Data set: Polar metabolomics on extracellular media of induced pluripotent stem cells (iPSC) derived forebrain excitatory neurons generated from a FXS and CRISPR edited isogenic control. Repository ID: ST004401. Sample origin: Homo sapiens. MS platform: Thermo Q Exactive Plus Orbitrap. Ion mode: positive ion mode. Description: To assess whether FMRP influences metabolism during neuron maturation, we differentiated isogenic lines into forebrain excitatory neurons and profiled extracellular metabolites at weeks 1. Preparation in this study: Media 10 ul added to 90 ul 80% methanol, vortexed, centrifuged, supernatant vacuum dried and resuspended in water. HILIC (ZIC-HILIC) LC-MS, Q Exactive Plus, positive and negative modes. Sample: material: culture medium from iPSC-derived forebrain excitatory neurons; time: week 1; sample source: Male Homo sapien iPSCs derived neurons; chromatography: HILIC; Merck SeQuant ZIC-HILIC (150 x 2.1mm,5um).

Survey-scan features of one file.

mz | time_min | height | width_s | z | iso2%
771.223 | 5.87 | 2.0e5 | 10 | - | -
151.057 | 5.87 | 1.4e5 | 10 | - | -
157.134 | 5.87 | 1.3e5 | 46 | - | -
109.064 | 5.92 | 1.9e5 | 13 | - | -
977.382 | 5.92 | 1.7e5 | 9 | - | -
327.206 | 5.94 | 3.5e5 | 14 | - | -
515.161 | 5.94 | 3.2e5 | 35 | - | -
409.211 | 5.94 | 2.1e5 | 13 | - | -
236.082 | 5.94 | 1.9e5 | 23 | - | -
151.058 | 5.94 | 1.9e5 | 9 | - | -
311.174 | 5.94 | 1.6e5 | 4 | - | -
117.057 | 5.94 | 1.6e5 | 14 | - | -
88.022 | 5.94 | 1.4e5 | 16 | - | -
514.312 | 5.94 | 1.1e5 | 11 | - | -
342.169 | 5.94 | 1.1e5 | 22 | - | -
295.026 | 5.94 | 1.0e5 | 6 | - | -
262.128 | 5.97 | 3.5e5 | 16 | - | -
710.274 | 5.97 | 2.6e5 | 9 | - | -
126.103 | 5.97 | 1.1e5 | 6 | - | -
189.067 | 5.99 | 1.8e5 | 14 | - | -
142.065 | 5.99 | 1.8e5 | 13 | - | -
106.049 | 5.99 | 1.6e5 | 10 | - | -
115.054 | 5.99 | 1.2e5 | 14 | - | -
164.092 | 5.99 | 8.2e4 | 19 | - | -
159.076 | 6.02 | 3.5e5 | 13 | - | -
143.073 | 6.02 | 2.0e5 | 13 | - | -
781.248 | 6.02 | 2.0e5 | 16 | 1 | -
160.076 | 6.02 | 1.7e5 | 16 | - | -
200.164 | 6.02 | 1.3e5 | 14 | - | -
481.142 | 6.02 | 1.1e5 | 10 | - | -
117.066 | 6.02 | 1.0e5 | 32 | - | -
105.037 | 6.02 | 8.2e4 | 11 | - | -
167.118 | 6.02 | 6.4e4 | 29 | - | -
281.142 | 6.02 | 6.1e4 | 16 | - | -
302.114 | 6.04 | 2.8e5 | 16 | - | -
222.116 | 6.04 | 2.3e5 | 21 | - | -
70.066 | 6.04 | 1.8e5 | 9 | - | -
803.229 | 6.04 | 1.2e5 | 9 | - | -
732.256 | 6.04 | 1.1e5 | 9 | - | -
170.096 | 6.04 | 9.0e4 | 40 | - | -
